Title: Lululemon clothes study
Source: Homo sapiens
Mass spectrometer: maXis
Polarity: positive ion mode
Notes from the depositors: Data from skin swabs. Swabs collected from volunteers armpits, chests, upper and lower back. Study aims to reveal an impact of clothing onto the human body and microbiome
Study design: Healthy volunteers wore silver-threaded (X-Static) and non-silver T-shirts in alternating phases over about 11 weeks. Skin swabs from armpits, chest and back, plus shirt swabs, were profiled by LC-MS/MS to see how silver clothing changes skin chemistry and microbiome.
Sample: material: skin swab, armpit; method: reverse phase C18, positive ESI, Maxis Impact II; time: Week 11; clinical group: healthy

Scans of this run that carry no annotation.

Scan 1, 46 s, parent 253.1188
97.098;76|120.013;89|122.028;52|122.099;116|131.089;101|138.019;92|139.051;110|141.058;64|167.119;76|230.043;67|235.109;52|251.078;79|253.119;999

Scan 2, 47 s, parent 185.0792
85.061;202|102.094;473|103.099;368|110.070;237|111.083;228|115.965;175|124.111;175|125.059;342|139.116;359|142.086;254|148.978;175|157.073;350|167.069;272|185.077;999

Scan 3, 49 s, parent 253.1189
86.104;83|97.064;90|137.059;75|139.053;173|177.056;106|192.085;98|203.020;106|211.025;110|217.088;83|219.141;79|221.041;90|235.005;98|235.110;181|253.118;999

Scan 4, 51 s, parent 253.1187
97.063;157|112.087;132|121.064;147|139.052;113|140.055;122|151.047;142|173.109;152|177.070;152|196.089;132|217.097;108|234.117;113|235.097;118|235.118;201|253.119;999

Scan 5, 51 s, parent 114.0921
91.483;41|114.091;999

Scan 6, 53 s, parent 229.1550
114.092;270|116.071;173|127.006;215|128.110;160|145.088;153|149.059;444|167.081;222|171.989;270|175.119;153|185.016;187|211.097;208|213.081;132|215.115;194|229.156;999

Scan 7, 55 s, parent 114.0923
114.091;999|114.121;313

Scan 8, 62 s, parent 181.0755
83.051;233|89.943;128|107.086;210|111.067;218|124.054;203|137.057;188|157.107;158|159.971;173|161.043;248|163.061;233|165.089;240|173.206;105|177.977;158|181.073;999

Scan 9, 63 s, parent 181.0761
97.930;461|99.045;999|110.072;640|135.045;538|135.121;820|139.073;871|140.052;666|148.978;538|159.960;615|164.977;666|165.048;640|166.091;282

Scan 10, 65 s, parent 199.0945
99.078;153|123.044;225|138.126;198|179.975;216|181.082;171|199.093;999

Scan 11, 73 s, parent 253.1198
105.068;254|139.052;218|154.946;218|160.120;200|163.122;300|166.089;390|169.014;318|173.088;227|189.099;254|189.129;236|206.079;254|213.076;254|236.124;218|253.122;999

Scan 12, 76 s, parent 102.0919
99.533;138|102.091;999

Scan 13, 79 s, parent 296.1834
114.095;92|125.094;115|136.074;99|139.050;102|147.042;99|165.089;96|182.828;119|183.099;999|184.107;76|197.006;89|207.074;86|219.176;86|221.197;96|277.119;79

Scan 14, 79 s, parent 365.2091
144.083;96|146.059;125|166.052;85|167.075;96|188.071;622|189.076;142|205.096;999|205.142;96|206.108;176|223.118;104|251.100;99|253.083;91|254.139;91|363.209;115

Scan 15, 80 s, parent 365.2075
110.070;77|146.054;80|155.075;88|159.095;142|159.121;72|183.092;75|188.069;999|189.050;77|189.076;167|204.840;85|205.098;906|206.101;131|208.993;88|349.142;100

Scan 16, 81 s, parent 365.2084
118.066;87|119.067;103|144.068;94|146.056;133|157.087;91|165.061;97|170.058;87|171.059;100|188.069;999|189.077;154|205.097;767|261.016;100|334.042;100|347.266;94

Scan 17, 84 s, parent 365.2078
137.061;160|146.061;336|151.093;131|167.072;114|170.058;176|174.140;108|181.084;206|183.101;108|188.071;999|189.074;153|205.097;979|206.100;176|206.125;121|208.993;101

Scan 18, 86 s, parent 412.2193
126.051;267|156.080;422|157.080;284|183.101;267|222.087;276|229.122;517|248.120;327|251.009;284|264.053;276|270.025;301|301.119;319|350.141;284|394.206;465|412.218;999

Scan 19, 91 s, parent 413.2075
110.071;675|128.111;278|130.053;333|149.058;278|156.076;999|178.101;684|183.100;592|188.038;268|193.052;324|251.106;426|266.124;472|345.280;314|349.199;351|413.208;546

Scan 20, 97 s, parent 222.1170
83.070;172|83.089;272|100.048;156|101.064;202|101.080;136|105.004;111|147.061;126|159.085;131|186.041;106|186.118;141|203.087;282|205.026;116|205.087;752|222.113;999

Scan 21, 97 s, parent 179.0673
101.058;624|109.062;974|124.051;624|138.044;999|141.962;674|143.106;699|159.968;575|161.045;749

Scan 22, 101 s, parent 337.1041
84.081;214|129.092;226|133.059;195|180.087;182|181.082;502|182.089;258|183.099;176|188.065;201|218.057;182|222.126;182|235.117;176|265.151;170|318.130;226|337.105;999

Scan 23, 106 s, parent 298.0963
109.063;203|114.094;520|136.061;999|137.058;235|156.011;252|183.095;227|185.100;211|204.133;244|235.062;195|257.138;195|259.112;244|272.156;341|281.062;219|281.115;268

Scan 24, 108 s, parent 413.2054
111.081;126|138.065;99|156.079;202|157.089;101|178.099;129|181.048;116|183.112;83|222.087;86|267.116;96|300.166;86|377.186;91|395.192;599|396.195;142|413.203;999

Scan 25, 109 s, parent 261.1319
107.088;84|142.093;87|143.106;90|143.125;87|155.109;99|183.100;87|191.106;82|194.080;96|209.119;87|214.126;102|243.049;96|245.028;99|245.093;93|261.130;999

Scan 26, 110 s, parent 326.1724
110.074;175|113.058;175|156.059;230|181.085;203|191.150;230|196.096;196|197.171;196|209.100;189|223.133;209|253.098;189|256.162;250|281.147;182|312.778;182|326.170;999

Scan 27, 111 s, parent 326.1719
95.086;268|105.084;398|124.087;333|129.117;333|133.089;305|161.129;287|213.107;305|235.145;268|288.161;259|295.150;342|309.174;361|313.121;278|318.664;305|326.173;999

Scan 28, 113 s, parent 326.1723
110.072;239|143.097;186|156.078;300|179.121;221|183.152;177|195.092;265|197.113;203|236.177;221|238.206;318|280.169;177|307.117;283|308.081;212|324.119;212|326.175;999

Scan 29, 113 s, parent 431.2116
111.081;371|183.046;281|201.052;267|219.063;303|257.151;999|258.159;292|268.096;184|269.117;177|275.164;368|276.164;184|289.109;173|329.113;317|371.134;180|373.105;206

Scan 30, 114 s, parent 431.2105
111.081;923|128.108;444|130.052;437|183.039;395|201.056;638|203.032;402|219.064;500|251.066;347|257.149;874|258.152;326|268.095;375|275.159;999|329.113;513|373.103;444

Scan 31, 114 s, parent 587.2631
229.104;127|267.028;123|275.156;280|276.155;123|294.137;153|311.108;136|311.160;250|312.185;250|313.115;999|313.196;180|314.209;140|315.119;232|316.211;145|415.103;127

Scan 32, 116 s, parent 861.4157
201.057;243|220.070;174|268.097;215|270.081;174|275.163;183|313.121;247|329.119;257|373.100;302|415.112;385|459.171;266|501.185;477|502.183;266|587.258;999|588.261;454

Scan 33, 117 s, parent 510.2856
101.069;42|111.080;245|122.026;48|129.065;81|130.049;111|147.077;71|236.131;158|239.138;56|240.120;100|257.150;999|258.154;51|275.160;866|276.164;153|297.137;50

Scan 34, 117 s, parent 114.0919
113.061;106|113.095;57|114.054;76|114.091;999

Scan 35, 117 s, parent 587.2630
153.058;119|203.039;119|256.175;137|266.187;128|268.099;169|275.159;146|310.083;119|311.017;146|312.194;570|313.115;999|314.120;187|329.111;141|373.102;123|488.948;164

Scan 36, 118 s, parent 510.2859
101.075;26|111.081;105|122.028;37|129.065;31|130.048;36|147.077;60|236.129;140|239.139;40|240.125;34|257.149;528|258.153;101|275.160;999|276.165;153|297.150;29

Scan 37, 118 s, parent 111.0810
111.052;226|111.081;999|111.134;94

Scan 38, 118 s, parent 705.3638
183.041;183|201.057;149|251.071;177|257.148;781|258.153;172|275.160;999|310.104;195|329.113;375|415.114;180|432.245;320|459.171;349|501.189;292|587.260;956|588.260;140

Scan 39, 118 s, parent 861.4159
245.031;205|257.144;303|275.157;337|313.115;274|327.127;320|329.109;605|373.106;240|374.099;268|415.115;228|483.187;308|501.189;417|587.260;999|588.265;502|589.276;268

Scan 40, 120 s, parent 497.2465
122.024;144|147.095;144|159.083;157|169.061;135|188.041;166|224.098;113|236.135;105|280.118;126|289.189;105|297.143;999|297.219;109|298.141;436|482.133;113|495.243;118

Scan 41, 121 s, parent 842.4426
257.149;340|268.097;118|275.159;920|276.166;156|279.128;85|280.113;107|297.142;999|298.144;79|329.108;81|373.109;81|501.190;115|571.285;213|587.260;361|588.263;172

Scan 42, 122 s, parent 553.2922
111.081;186|162.022;321|239.152;165|240.125;103|257.150;784|258.154;144|262.112;250|275.126;103|275.161;807|276.168;186|279.138;999|280.138;159|281.130;195|297.143;218

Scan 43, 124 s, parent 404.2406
111.081;418|123.115;319|128.110;442|167.117;369|242.147;410|255.060;369|257.148;418|300.190;319|303.090;999|352.926;328|385.218;377|386.229;385|402.210;720|404.246;712

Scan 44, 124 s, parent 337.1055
86.096;230|139.043;273|153.087;180|173.051;208|175.111;288|184.110;309|199.069;251|225.120;223|227.044;187|228.093;237|250.013;201|301.154;244|328.107;295|337.107;999

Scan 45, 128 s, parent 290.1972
97.076;92|101.066;89|110.071;92|131.031;98|132.066;95|139.040;190|143.122;109|145.047;165|168.108;89|210.122;142|219.134;98|227.178;98|252.113;145|290.195;999

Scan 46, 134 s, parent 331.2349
128.020;156|137.030;180|149.061;412|159.080;147|160.129;151|167.066;241|173.129;223|193.121;142|200.108;379|203.153;166|205.081;218|215.042;151|278.779;151|331.234;999

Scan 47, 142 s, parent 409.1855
124.074;125|129.104;129|189.036;138|195.097;121|208.096;121|213.090;181|241.104;138|263.032;129|278.156;159|295.126;134|307.099;134|359.326;146|364.228;142|409.183;999

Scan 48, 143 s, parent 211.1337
95.052;355|99.044;314|105.037;248|123.084;322|130.121;248|133.100;248|135.081;281|149.034;314|149.059;413|153.090;999|162.086;256|169.118;627|180.041;454|193.131;314

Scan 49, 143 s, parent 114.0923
97.088;125|114.091;999

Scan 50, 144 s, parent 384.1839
86.102;111|120.069;105|121.038;105|136.076;120|186.136;111|193.079;114|195.113;105|203.067;111|251.177;197|254.149;173|287.203;105|327.154;117|367.301;111|384.189;999

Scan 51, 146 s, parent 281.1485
95.061;106|105.072;74|119.079;65|139.052;313|141.013;72|175.114;72|184.045;76|187.002;76|201.129;70|223.092;63|263.088;70|265.152;63|279.179;86|281.147;999

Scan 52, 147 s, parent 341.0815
107.050;80|116.017;157|144.012;157|162.024;130|180.066;79|189.036;156|192.047;159|195.064;97|238.056;131|295.075;999|296.078;179|307.152;92|329.288;74|341.079;443

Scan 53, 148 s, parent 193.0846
120.080;189|135.079;342|149.095;198|161.064;261|163.082;243|167.076;243|175.072;270|175.090;324|193.085;999

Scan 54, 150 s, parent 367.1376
132.078;61|167.107;48|193.085;112|194.847;44|195.064;999|196.067;201|213.128;52|222.123;52|265.152;45|331.125;49|349.206;69|362.182;55|365.144;71|365.193;75

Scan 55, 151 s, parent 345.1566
127.076;532|155.069;999|156.070;237|163.079;160|167.070;426|173.081;860|174.087;192|181.085;205|182.089;242|211.077;319|251.086;217|311.125;168|325.210;184|329.143;229

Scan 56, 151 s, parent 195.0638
119.085;170|120.080;206|123.064;188|159.126;135|166.089;129|177.094;153|195.062;999

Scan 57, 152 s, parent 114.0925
113.060;120|113.084;74|114.092;999|114.301;45

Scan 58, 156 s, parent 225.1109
103.056;263|105.070;333|109.102;263|123.081;263|125.096;464|126.106;254|127.053;368|147.074;254|147.117;263|149.102;298|181.093;315|191.145;333|209.083;333|225.112;999

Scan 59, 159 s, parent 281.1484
95.091;83|97.106;76|120.081;217|121.084;163|145.052;80|163.112;83|177.057;135|189.093;78|200.087;78|207.065;71|227.103;80|265.153;85|279.120;111|281.147;999

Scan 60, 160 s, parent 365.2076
101.109;110|148.993;110|149.124;107|157.070;107|163.079;121|183.117;107|214.123;117|231.059;110|234.124;999|235.119;107|304.209;114|327.090;110|349.150;114|365.210;179

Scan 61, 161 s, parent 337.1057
84.081;304|102.090;252|105.070;287|116.111;313|121.044;287|159.078;261|164.121;252|193.088;278|216.121;261|230.971;391|289.101;261|317.133;261|319.168;434|337.104;999

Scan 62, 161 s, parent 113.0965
95.088;367|113.097;999

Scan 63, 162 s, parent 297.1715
132.995;765|134.102;616|145.069;701|151.113;616|179.145;701|193.085;616|202.084;744|209.158;595|221.115;765|221.150;595|229.131;765|249.088;786|279.167;999|295.164;893

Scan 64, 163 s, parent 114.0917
95.086;81|114.092;999

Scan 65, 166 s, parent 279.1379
94.061;281|99.045;300|135.086;354|151.002;318|151.050;500|169.063;336|181.066;263|203.121;327|211.079;736|225.088;291|235.104;254|238.110;272|271.027;254|279.134;999

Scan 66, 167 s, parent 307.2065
99.045;377|102.092;712|107.079;262|111.080;295|122.096;319|140.059;303|193.141;319|202.103;696|229.119;270|230.137;434|231.137;270|289.113;262|295.111;279|307.206;999

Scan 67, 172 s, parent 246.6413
76.039;279|95.047;117|116.017;319|137.058;82|143.931;82|144.013;218|154.060;82|162.021;999|162.115;87|172.113;141|174.124;91|195.127;136|211.135;392|238.126;91

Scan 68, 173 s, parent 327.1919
111.079;208|139.050;535|181.050;738|185.133;196|197.074;202|211.067;297|280.171;208|289.095;232|290.132;196|293.174;285|293.212;303|307.147;238|309.206;333|327.193;999

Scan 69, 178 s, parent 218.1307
86.997;226|105.001;999|106.985;252|107.088;243|123.082;226|157.067;339|157.137;226|162.109;226|181.136;278|188.087;235|195.046;269|195.133;304|196.127;261|206.081;295

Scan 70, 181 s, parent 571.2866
167.071;279|181.042;122|193.089;126|267.157;142|285.129;155|307.152;178|309.144;999|310.147;283|355.155;106|387.182;160|388.130;108|405.191;461|423.201;281|569.260;130

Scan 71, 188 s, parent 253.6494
76.040;200|85.026;311|116.017;469|144.011;436|144.101;202|162.022;999|162.113;186|163.026;184|164.017;180|185.156;114|186.130;370|202.134;346|213.110;155|245.131;121

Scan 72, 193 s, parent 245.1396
120.082;213|140.073;198|143.104;198|163.109;287|173.072;206|173.098;213|181.124;264|185.178;228|198.183;301|209.146;191|226.126;235|227.132;228|229.146;294|245.138;999

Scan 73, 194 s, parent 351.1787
88.038;248|123.090;262|125.132;214|149.058;207|170.116;207|175.113;207|231.097;214|258.081;214|260.084;214|267.086;331|289.079;276|316.197;262|349.170;296|351.181;999

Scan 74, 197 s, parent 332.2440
105.036;381|128.108;330|135.117;440|149.058;762|162.019;296|203.142;271|218.105;279|230.072;999|236.078;279|253.156;279|285.063;381|294.186;288|315.211;313|332.246;855

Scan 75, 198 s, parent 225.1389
86.990;397|97.107;346|105.001;999|133.103;525|143.092;371|145.019;371|161.117;346|162.113;577|166.133;346|167.071;384|167.104;371|207.135;346|209.123;371|225.142;359

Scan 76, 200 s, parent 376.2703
95.085;52|99.081;150|145.049;64|162.025;55|164.151;58|171.139;137|197.091;62|199.131;58|199.172;174|297.174;70|360.193;66|374.190;68|374.254;999|376.265;111

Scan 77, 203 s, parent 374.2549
94.078;62|135.115;161|137.093;76|166.086;58|171.138;192|176.082;58|184.084;84|190.089;60|207.174;69|215.120;60|243.161;58|245.249;58|267.165;62|374.254;999

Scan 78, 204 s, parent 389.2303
99.087;493|165.050;571|166.124;519|167.071;779|195.169;661|198.112;999|202.122;480|213.145;597|219.176;467|261.145;480|287.121;700|312.095;519|341.136;688|371.219;999

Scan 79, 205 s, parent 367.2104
101.058;127|155.067;113|172.093;110|176.137;110|214.128;117|234.122;137|251.121;276|291.149;117|293.137;236|309.168;110|348.190;153|349.197;220|365.197;243|367.207;999

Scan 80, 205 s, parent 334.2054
98.068;310|99.078;300|145.066;327|162.023;495|163.028;300|179.059;469|195.172;300|207.101;318|213.153;327|213.186;760|215.130;292|221.153;300|332.189;310|334.204;999

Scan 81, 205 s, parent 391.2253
95.085;165|121.064;156|125.096;165|176.105;214|179.044;170|184.071;161|187.110;187|213.185;343|223.153;232|297.133;170|337.266;165|354.228;205|359.149;308|391.220;999

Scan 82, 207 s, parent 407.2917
153.097;145|163.076;172|183.071;154|227.101;158|233.146;154|240.161;167|292.235;172|321.218;352|349.214;158|362.717;154|369.086;150|387.197;172|404.202;189|407.289;999

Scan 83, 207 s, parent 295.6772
79.055;362|116.016;417|133.051;330|144.014;268|162.024;858|179.047;999|181.118;322|211.073;362|217.197;268|251.201;393|279.135;464|279.161;559|286.165;299|294.171;291

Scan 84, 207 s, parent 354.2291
104.108;49|105.110;51|113.061;42|161.043;43|174.114;42|184.074;77|193.124;335|194.123;58|207.138;49|208.145;56|211.134;325|271.070;47|352.206;79|354.229;999

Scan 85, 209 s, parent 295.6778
85.029;686|107.086;500|111.115;353|123.083;392|133.060;372|162.024;813|179.050;999|181.047;362|187.081;353|207.156;402|225.089;353|239.135;421|246.136;353|255.154;539

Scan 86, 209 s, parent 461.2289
128.111;201|201.056;999|202.058;240|233.051;149|233.079;321|246.153;214|249.147;172|283.191;195|283.200;211|358.896;143|426.294;152|445.240;136|459.217;140|461.227;749

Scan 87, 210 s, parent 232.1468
85.028;743|85.041;324|86.990;401|105.001;999|151.108;273|159.088;333|162.112;350|163.146;282|173.082;299|181.128;290|185.081;290|209.146;376|213.111;700|227.129;324

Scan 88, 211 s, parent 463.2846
85.031;406|119.085;225|128.106;293|171.076;281|195.119;237|198.107;237|237.119;319|239.143;693|249.191;231|257.147;375|287.148;306|401.153;225|461.228;656|463.284;999

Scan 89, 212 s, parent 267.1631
85.028;217|86.032;186|87.028;180|99.082;310|109.100;180|121.104;192|122.010;199|144.101;217|157.115;242|162.023;230|189.165;205|237.149;217|249.134;205|267.159;999

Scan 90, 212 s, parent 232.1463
83.074;666|97.061;770|101.059;749|137.089;520|159.113;645|162.106;687|169.120;645|173.085;603|173.132;479|184.096;874|197.116;645|213.145;562|215.130;999|217.106;583

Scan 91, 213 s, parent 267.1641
83.089;634|85.029;692|95.076;615|113.044;615|116.017;826|122.025;884|129.059;615|129.079;711|133.096;845|147.119;692|189.129;653|192.112;673|207.148;999|231.134;634
